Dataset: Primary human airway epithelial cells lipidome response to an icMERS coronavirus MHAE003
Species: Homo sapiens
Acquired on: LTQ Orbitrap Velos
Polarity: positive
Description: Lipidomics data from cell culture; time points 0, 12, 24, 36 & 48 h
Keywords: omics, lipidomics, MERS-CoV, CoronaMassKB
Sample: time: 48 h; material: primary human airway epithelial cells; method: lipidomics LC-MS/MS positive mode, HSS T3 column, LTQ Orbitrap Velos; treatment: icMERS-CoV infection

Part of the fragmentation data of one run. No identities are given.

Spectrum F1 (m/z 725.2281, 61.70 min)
moz = { 427.4344, 442.7429, 468.7124, 483.5016, 522.8730, 551.7332, 554.7085, 577.7860, 583.7297, 602.7769, 603.7151, 605.8527, 609.0601, 613.2754, 624.8491, 625.8110, 627.8613, 632.0050, 637.0887, 647.8910, 661.8754, 665.7823, 666.9030, 667.8309, 668.7600, 669.7324, 670.6124, 680.0007, 681.8373, 682.7866, 689.2139, 689.9719, 693.8878, 706.9182, 707.9099, 708.7336 };
abundance = { 6, 8, 9, 6, 8, 8, 5, 7, 9, 6, 8, 11, 6, 7, 7, 7, 17, 9, 6, 8, 15, 6, 34, 13, 37, 84, 5, 12, 71, 25, 7, 14, 5, 100, 69, 5 };

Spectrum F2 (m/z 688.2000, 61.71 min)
moz = { 149.0448, 150.0437, 151.0416, 167.0555, 221.0841, 222.0844, 223.0802, 225.0429, 226.0427, 227.0388, 239.0947, 240.0958, 241.0917, 283.0478, 285.0091, 286.0093, 287.0063, 288.0068, 299.0609, 300.0621, 301.0586, 341.0180, 342.0183, 343.0158, 344.0159, 345.0150, 355.0688, 356.0715, 357.0676, 358.0669, 359.0293, 360.0291, 361.0259, 362.0260, 363.0240, 402.9807 };
abundance = { 58, 11, 20, 24, 29, 15, 23, 38, 16, 30, 21, 10, 13, 9, 23, 15, 34, 9, 11, 10, 20, 14, 18, 37, 17, 14, 8, 8, 27, 10, 35, 36, 100, 40, 36, 7 };

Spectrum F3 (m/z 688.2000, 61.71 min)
moz = { 341.1620, 342.1925, 343.2199, 344.1350, 345.1187, 355.2130, 356.2039, 357.2027, 358.2027, 359.1904, 429.2551, 430.2717, 431.2453, 432.2389, 433.2287, 669.9882, 671.1057 };
abundance = { 6, 6, 13, 7, 6, 7, 9, 20, 10, 7, 18, 38, 100, 78, 70, 6, 5 };

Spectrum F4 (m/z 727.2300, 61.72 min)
moz = { 309.3660, 363.3969, 364.4109, 387.3987, 388.3935, 390.4442, 391.4460, 419.3965, 475.3825, 585.8633, 586.8828, 588.8118, 594.8888, 595.8078, 596.8629, 598.0906, 609.9405, 610.9429, 614.7465, 625.8907, 627.6620, 628.6927, 654.8889, 667.9355, 668.7749, 669.8916, 670.8268, 671.8420, 683.7953, 684.8441, 708.8555, 709.8461 };
abundance = { 5, 32, 100, 3, 27, 65, 12, 6, 10, 4, 16, 4, 4, 14, 16, 4, 9, 3, 3, 7, 43, 31, 3, 6, 8, 7, 17, 4, 8, 6, 45, 50 };

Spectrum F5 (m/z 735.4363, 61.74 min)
moz = { 184.1274, 185.0481, 322.1329, 378.1629, 394.4519, 395.4374, 495.5786, 591.8002, 592.7789, 593.7830, 594.8153, 615.8479, 637.7474, 679.8370, 689.7145, 690.7592, 716.8893, 718.3967 };
abundance = { 72, 8, 37, 3, 7, 6, 3, 6, 13, 68, 15, 4, 16, 3, 29, 27, 19, 100 };

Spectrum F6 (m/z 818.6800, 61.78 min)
moz = { 184.1499, 185.0916, 631.8671, 632.9221, 633.8286, 677.9556, 759.9338, 800.1666, 800.9509, 801.9684 };
abundance = { 100, 18, 4, 4, 96, 4, 6, 5, 59, 4 };

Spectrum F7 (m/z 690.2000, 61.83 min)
moz = { 343.1275, 344.1260, 345.1423, 346.2370, 357.1687, 358.1592, 359.1772, 360.1700, 361.1865, 430.2642, 431.2191, 432.2257, 433.2177, 434.1995, 435.2025, 633.6002, 634.6417, 657.8298, 658.9512, 671.8500, 672.8043, 673.5013 };
abundance = { 8, 6, 8, 3, 10, 11, 14, 6, 3, 9, 38, 53, 89, 48, 37, 100, 62, 7, 3, 11, 11, 3 };

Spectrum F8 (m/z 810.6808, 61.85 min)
moz = { 146.9816, 184.0733, 207.9979, 252.2686, 264.2685, 605.5527, 626.5814, 627.5890, 751.5812 };
abundance = { 39, 87, 14, 5, 22, 5, 11, 100, 40 };

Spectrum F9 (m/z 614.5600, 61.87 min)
moz = { 354.7381, 355.7258, 357.4144, 380.6534, 427.6522, 428.7127, 440.6568, 441.6903, 455.6758, 468.7334, 469.6868, 470.7060, 482.9133, 483.7132, 497.9110, 539.9927, 553.8699, 558.6978, 567.8707, 578.9127, 579.8017, 595.8800, 596.8243, 597.7600 };
abundance = { 5, 4, 3, 11, 27, 6, 4, 9, 5, 8, 17, 3, 4, 9, 3, 4, 3, 3, 6, 6, 38, 100, 68, 40 };

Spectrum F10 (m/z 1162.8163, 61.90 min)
moz = { 281.7014, 352.9308, 452.5056, 453.8685, 519.0731, 537.4711, 556.6843, 557.7255, 564.6293, 576.6942, 591.7762, 596.6353, 607.5312, 656.9022, 658.3639, 659.0454, 659.9648, 674.9557, 676.0754, 676.9504, 770.8414, 771.9365, 798.6846, 821.0334, 838.7291, 863.0343, 899.1364, 925.4866, 999.8792, 1001.0861, 1001.9077, 1082.4915, 1088.9634, 1131.4061, 1145.3849, 1146.2103 };
abundance = { 7, 12, 6, 6, 10, 6, 10, 5, 8, 9, 5, 7, 6, 9, 100, 10, 14, 41, 32, 42, 10, 6, 6, 24, 13, 5, 9, 9, 10, 55, 16, 16, 14, 6, 33, 21 };

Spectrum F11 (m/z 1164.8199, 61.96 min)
moz = { 339.7814, 347.2409, 381.8716, 387.2111, 426.2906, 465.6682, 554.6239, 556.5452, 561.7537, 568.7728, 580.6536, 657.9917, 658.9327, 675.8721, 684.0703, 720.8430, 751.7511, 783.7128, 786.7318, 798.2679, 807.4629, 812.7102, 814.9666, 879.3115, 895.9209, 904.8190, 994.1477, 1003.0706, 1036.2047, 1053.2472, 1063.1637, 1081.1858, 1098.0740, 1105.2078, 1147.2788, 1149.5830 };
abundance = { 8, 8, 9, 9, 18, 21, 13, 52, 30, 27, 8, 34, 14, 43, 23, 10, 16, 10, 12, 8, 12, 12, 12, 20, 19, 12, 17, 27, 30, 10, 13, 8, 9, 39, 100, 10 };

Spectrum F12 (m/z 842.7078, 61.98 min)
moz = { 184.1889, 657.8062, 658.7158, 680.8696, 825.0140 };
abundance = { 11, 100, 3, 30, 4 };

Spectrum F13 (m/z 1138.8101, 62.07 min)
moz = { 343.0369, 377.2845, 414.3572, 508.7226, 510.4049, 514.8351, 547.7659, 549.4470, 552.5148, 554.7401, 556.4008, 560.1987, 590.7422, 600.7133, 606.8532, 633.8841, 649.2472, 649.8529, 652.8671, 671.4712, 702.8013, 719.0019, 732.9292, 798.7043, 828.8829, 872.9525, 921.2432, 926.0060, 977.3820, 1029.1367, 1037.3169, 1041.0092, 1102.0972, 1107.2864, 1111.6744, 1121.3087 };
abundance = { 7, 9, 13, 8, 22, 12, 14, 11, 9, 11, 29, 14, 11, 8, 10, 19, 7, 14, 8, 8, 9, 21, 11, 9, 11, 17, 11, 8, 17, 7, 15, 10, 12, 19, 24, 100 };

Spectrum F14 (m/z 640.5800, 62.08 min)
moz = { 95.0855, 109.1012, 123.1170, 264.2686, 266.2839, 283.2631, 284.2943, 292.2999, 296.3308, 356.3552, 412.4157, 604.6029, 622.6103 };
abundance = { 4, 4, 3, 100, 17, 5, 21, 74, 6, 6, 5, 7, 48 };

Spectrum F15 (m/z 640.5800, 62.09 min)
moz = { 264.3203, 339.3424, 340.3736, 341.4023, 584.6313, 605.7352, 621.8375, 622.8425, 623.7418 };
abundance = { 20, 6, 12, 8, 4, 14, 13, 100, 23 };

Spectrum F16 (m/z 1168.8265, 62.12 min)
moz = { 423.2560, 490.5807, 508.8716, 582.6907, 583.6141, 592.3871, 607.8347, 615.0574, 632.9384, 683.0383, 756.6101, 827.0754, 831.0798, 844.9784, 909.1451, 926.5551, 955.0299, 1007.2383, 1007.8572, 1013.5918, 1043.3019, 1051.1409, 1061.8658, 1088.3055, 1091.8347, 1106.1649, 1107.2545, 1107.8916, 1109.1633, 1110.2952, 1119.1367, 1137.2496, 1150.5541, 1151.4200, 1152.1079, 1160.3730 };
abundance = { 22, 7, 6, 15, 19, 6, 8, 10, 6, 50, 9, 9, 13, 12, 7, 21, 7, 37, 8, 13, 12, 7, 6, 100, 10, 8, 14, 16, 16, 9, 8, 10, 8, 33, 14, 9 };

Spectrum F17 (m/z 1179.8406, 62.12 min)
moz = { 239.0733, 300.3375, 309.2358, 350.9861, 379.9984, 385.6996, 396.2710, 406.4633, 523.5464, 571.3342, 598.5971, 634.8156, 656.5238, 751.9290, 780.4749, 806.7758, 812.6096, 823.7920, 838.7028, 848.6049, 857.0129, 864.7812, 867.3557, 886.7362, 985.6997, 1019.2939, 1050.9346, 1084.7312, 1089.9218, 1116.4707, 1118.3992, 1121.5261, 1122.4039, 1136.8883, 1163.2566, 1171.9319 };
abundance = { 12, 12, 14, 10, 10, 12, 12, 10, 18, 11, 21, 51, 12, 15, 13, 23, 25, 31, 41, 10, 11, 14, 21, 10, 17, 17, 15, 19, 11, 21, 21, 29, 20, 20, 100, 22 };

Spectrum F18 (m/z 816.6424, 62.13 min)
moz = { 184.1786, 185.1505, 631.7858, 632.8016, 655.9373, 799.9657 };
abundance = { 100, 18, 7, 70, 9, 15 };

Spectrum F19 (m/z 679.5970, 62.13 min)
moz = { 95.0848, 184.0731, 384.1487, 440.2078, 441.2104, 510.2852, 511.2881, 549.3021, 566.3463, 567.3500, 619.6522, 622.4252, 623.4116, 661.6565 };
abundance = { 3, 12, 4, 10, 9, 16, 16, 3, 47, 100, 8, 3, 24, 3 };

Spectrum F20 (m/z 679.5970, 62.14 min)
moz = { 566.5460, 567.5796, 619.8957, 621.8374, 622.7257, 623.6568, 624.2886, 660.9160, 661.8792, 662.8051 };
abundance = { 4, 9, 5, 4, 21, 100, 6, 7, 25, 8 };

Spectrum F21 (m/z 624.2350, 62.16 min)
moz = { 149.0448, 167.0554, 209.0118, 221.0842, 225.0428, 227.0220, 239.0947, 281.0511, 295.1030, 299.0616, 313.1135, 355.0699, 359.0282, 369.1217, 605.6459 };
abundance = { 54, 19, 4, 100, 94, 6, 69, 22, 40, 44, 7, 9, 5, 11, 5 };

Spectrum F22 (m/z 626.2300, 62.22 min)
moz = { 149.0448, 150.0432, 151.0415, 167.0555, 209.0129, 221.0842, 222.0847, 223.0808, 225.0427, 226.0430, 227.0391, 239.0949, 240.0950, 241.0918, 264.2686, 281.0508, 282.0476, 282.2791, 283.0470, 295.1033, 296.1041, 297.1007, 299.0611, 300.0610, 300.2911, 301.0587, 313.1141, 315.1102, 355.0703, 357.0664, 361.0238, 369.1218, 370.1222, 371.1200, 608.5933 };
abundance = { 50, 9, 11, 19, 4, 100, 30, 41, 72, 21, 25, 67, 18, 27, 3, 15, 6, 3, 12, 56, 28, 49, 29, 9, 5, 19, 10, 9, 3, 9, 4, 17, 11, 30, 16 };

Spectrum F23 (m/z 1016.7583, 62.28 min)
moz = { 309.9776, 340.6765, 414.4967, 431.7686, 577.8143, 594.9307, 606.8912, 611.8135, 629.7346, 644.9759, 654.9172, 662.4524, 672.8939, 675.0105, 678.7936, 701.6204, 718.9707, 743.9126, 774.9128, 792.2404, 792.9067, 801.0388, 854.0371, 882.3195, 883.1005, 883.9141, 887.9691, 889.0962, 905.3496, 943.2383, 957.1753, 959.0912, 977.4105, 983.0819, 999.1053, 1000.0814 };
abundance = { 7, 19, 7, 7, 21, 9, 8, 6, 8, 8, 6, 6, 7, 20, 8, 11, 6, 7, 6, 7, 7, 6, 9, 9, 6, 6, 6, 6, 10, 6, 11, 13, 8, 8, 100, 10 };

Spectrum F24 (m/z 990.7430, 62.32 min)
moz = { 310.3519, 328.3831, 340.7307, 402.4289, 478.6742, 513.8901, 522.8096, 547.8717, 562.7193, 583.5496, 630.9392, 632.2029, 649.0698, 652.7932, 661.9259, 667.0433, 674.9757, 688.8505, 708.8668, 729.8560, 751.6650, 785.9562, 820.7885, 830.0004, 852.1243, 878.5436, 883.8894, 912.1357, 913.0101, 914.9076, 931.3944, 938.3191, 946.8076, 955.3064, 973.1368, 974.8140 };
abundance = { 10, 6, 4, 6, 5, 6, 8, 11, 9, 5, 9, 9, 14, 8, 5, 8, 8, 7, 5, 4, 5, 7, 4, 6, 6, 5, 7, 5, 6, 5, 11, 5, 13, 8, 100, 6 };

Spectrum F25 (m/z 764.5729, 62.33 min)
moz = { 184.0667, 185.1109, 324.9140, 465.5431, 490.5960, 493.6005, 534.9945, 577.7351, 578.7462, 579.8107, 580.9398, 603.7244, 605.8651, 607.8367, 623.7316, 639.8395, 640.8777, 663.4674, 666.0127, 677.5641, 683.9340, 704.8917, 705.7549, 706.9109, 707.7770, 708.8840, 719.0693, 719.9075, 720.9592, 721.8862, 728.3362, 729.9518, 731.9955, 746.0433, 746.9377, 747.9725 };
abundance = { 73, 20, 6, 40, 6, 9, 5, 13, 16, 80, 6, 24, 6, 5, 12, 8, 7, 7, 7, 20, 5, 9, 8, 8, 8, 15, 6, 6, 5, 11, 6, 12, 6, 41, 100, 17 };

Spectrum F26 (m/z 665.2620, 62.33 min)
moz = { 552.5246, 553.5103, 607.5389, 608.6287, 609.6198, 616.8419, 617.8450, 618.8757, 628.8691, 629.8385, 646.8479, 647.8547 };
abundance = { 6, 4, 10, 61, 27, 4, 16, 5, 18, 13, 100, 56 };

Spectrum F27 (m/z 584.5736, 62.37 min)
moz = { 237.0537, 398.6705, 412.7072, 426.6768, 468.8377, 482.6556, 496.7508, 510.8026, 524.7015, 526.6835, 527.7519, 528.6368, 533.6671, 538.9126, 548.7957, 550.7906, 565.7969, 566.7949, 567.7087 };
abundance = { 16, 5, 4, 4, 3, 3, 3, 4, 7, 3, 6, 5, 3, 6, 6, 6, 23, 100, 28 };

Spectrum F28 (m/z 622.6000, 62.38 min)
moz = { 340.4206, 530.7089, 548.7136, 565.5935, 566.5409, 603.7683, 604.7929, 605.8043 };
abundance = { 14, 15, 8, 3, 28, 3, 100, 7 };

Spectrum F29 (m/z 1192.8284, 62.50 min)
moz = { 237.2887, 488.5531, 556.4887, 580.8248, 584.4814, 587.5610, 598.6331, 605.6801, 607.3921, 615.5291, 617.5880, 625.6251, 631.7128, 632.7277, 664.6924, 688.8936, 706.9645, 708.7861, 826.3940, 829.0599, 833.1350, 856.1338, 875.1741, 877.1619, 899.2769, 978.7804, 1006.4701, 1030.5103, 1031.1116, 1118.1038, 1122.5643, 1132.3478, 1149.2010, 1157.2694, 1161.2206, 1175.1736 };
abundance = { 11, 11, 9, 14, 8, 14, 8, 19, 14, 11, 8, 15, 8, 17, 10, 9, 19, 16, 13, 16, 8, 11, 10, 13, 16, 13, 8, 33, 66, 21, 9, 10, 8, 11, 20, 100 };

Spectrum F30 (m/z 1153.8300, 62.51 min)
moz = { 453.4307, 468.9067, 490.4086, 496.1913, 539.8153, 567.4803, 574.7277, 576.5549, 577.7482, 616.9880, 639.7983, 652.1260, 668.0134, 727.6344, 737.6593, 760.9608, 763.3676, 791.9106, 802.8950, 805.7694, 843.2466, 859.9642, 889.0120, 957.1821, 964.4841, 992.0226, 997.9625, 1016.7167, 1038.9103, 1050.1560, 1094.2462, 1096.1548, 1112.2327, 1126.3794, 1136.2325, 1149.7136 };
abundance = { 27, 21, 22, 19, 20, 73, 32, 39, 28, 24, 46, 31, 61, 23, 35, 34, 28, 26, 40, 19, 24, 20, 32, 41, 18, 19, 19, 35, 57, 21, 21, 37, 34, 22, 100, 23 };
